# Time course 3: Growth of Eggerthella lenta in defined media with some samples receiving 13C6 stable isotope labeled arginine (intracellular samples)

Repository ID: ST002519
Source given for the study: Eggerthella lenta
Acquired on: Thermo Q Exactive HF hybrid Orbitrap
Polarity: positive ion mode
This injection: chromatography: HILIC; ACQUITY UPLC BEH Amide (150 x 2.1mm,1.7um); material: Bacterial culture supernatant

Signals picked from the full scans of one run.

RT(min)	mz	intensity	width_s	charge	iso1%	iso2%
11.67	606.8725	3.6e4	22	-	-	-
11.67	73.0889	3.1e4	5	-	-	-
11.67	298.8779	2.9e4	8	-	-	-
11.68	136.0758	1.3e5	76	-	-	-
11.68	220.1701	3.0e4	3	-	-	-
11.68	108.0444	2.9e4	9	-	-	-
11.68	133.0318	2.9e4	3	-	-	-
11.69	150.0916	3.3e4	20	-	-	-
11.70	84.9598	3.1e5	5	-	-	-
11.70	214.1383	9.6e4	6	-	-	-
11.70	101.0711	2.9e4	9	-	-	-
11.71	198.1768	2.2e5	8	-	-	-
11.71	215.0806	1.1e5	14	-	-	-
11.71	197.1680	9.6e4	14	-	-	-
11.71	214.1332	5.6e4	9	-	-	-
11.71	171.1128	3.0e4	7	-	-	-
11.72	214.2111	5.9e4	5	-	-	-
11.73	118.0883	2.8e4	5	-	-	-
11.73	153.0660	2.6e4	12	-	-	-
11.75	214.9721	2.4e5	8	-	-	-
11.75	213.2128	2.0e5	16	-	-	-
11.76	105.0448	2.5e5	40	1	10	-
11.76	196.1615	1.9e5	6	-	-	-
11.76	101.0791	1.7e5	9	-	-	-
11.76	196.1797	1.6e5	6	-	-	-
11.76	288.1967	3.3e4	6	-	-	-
11.76	157.9905	3.3e4	68	-	-	-
11.76	81.0335	3.1e4	16	-	-	-
11.76	114.1278	2.8e4	8	-	-	-
11.77	97.9689	3.2e5	29	-	-	-
11.77	84.9598	2.7e5	5	-	-	-
11.77	220.1704	4.5e4	11	-	-	-
11.78	61.0398	2.7e5	8	-	-	-
11.78	73.0889	3.5e4	5	-	-	-
11.78	145.1335	2.6e4	10	-	-	-
11.80	113.9638	2.4e5	5	-	-	-
11.80	214.1155	1.7e5	9	-	-	-
11.80	198.1954	6.9e4	8	-	-	-
11.81	105.0448	2.6e5	6	-	-	-
11.81	200.0743	6.9e4	49	-	-	-
11.81	131.9619	3.1e4	9	-	-	-
11.82	188.1067	2.6e4	7	-	-	-
11.83	156.1020	3.8e4	30	-	-	-
11.84	74.0601	2.7e5	14	-	-	-
11.84	114.0663	1.3e5	45	-	-	-
11.84	78.0422	6.5e4	11	-	-	-
11.84	158.0212	5.6e4	5	-	-	-
11.84	195.1229	5.5e4	20	-	-	-
11.86	196.1798	1.7e5	9	-	-	-
11.86	453.7854	3.6e4	16	-	-	-
11.87	159.0266	5.5e4	16	-	-	-
11.87	218.0843	3.8e4	8	-	-	-
11.87	121.0875	3.4e4	9	-	-	-
11.87	73.0889	2.9e4	4	-	-	-
11.88	214.1226	1.4e5	5	-	-	-
11.88	107.0703	1.2e5	68	-	-	-
11.88	214.0533	1.0e5	5	-	-	-
11.88	74.0987	4.5e4	7	-	-	-
11.88	536.1658	3.0e4	8	-	-	-
11.89	518.3183	2.9e4	5	-	-	-
11.90	196.1804	1.5e5	6	-	-	-
11.90	132.1045	5.3e4	11	-	-	-
11.90	214.3124	4.3e4	7	-	-	-
11.91	88.0758	2.9e5	10	-	-	-
11.91	196.1560	9.2e4	10	-	-	-
11.91	174.1130	3.2e4	8	-	-	-
11.92	70.0652	1.9e5	5	-	-	-
11.92	562.3442	8.6e4	3	-	-	-
11.92	196.1210	6.1e4	4	-	-	-
11.92	288.1967	3.2e4	4	-	-	-
11.93	197.1682	8.3e4	18	-	-	-
11.93	198.1342	3.1e4	16	-	-	-
11.94	214.2120	4.8e4	9	-	-	-
11.94	217.0827	3.1e4	7	-	-	-
11.95	196.2186	5.3e4	12	-	-	-
11.99	70.0652	2.1e5	6	-	-	-
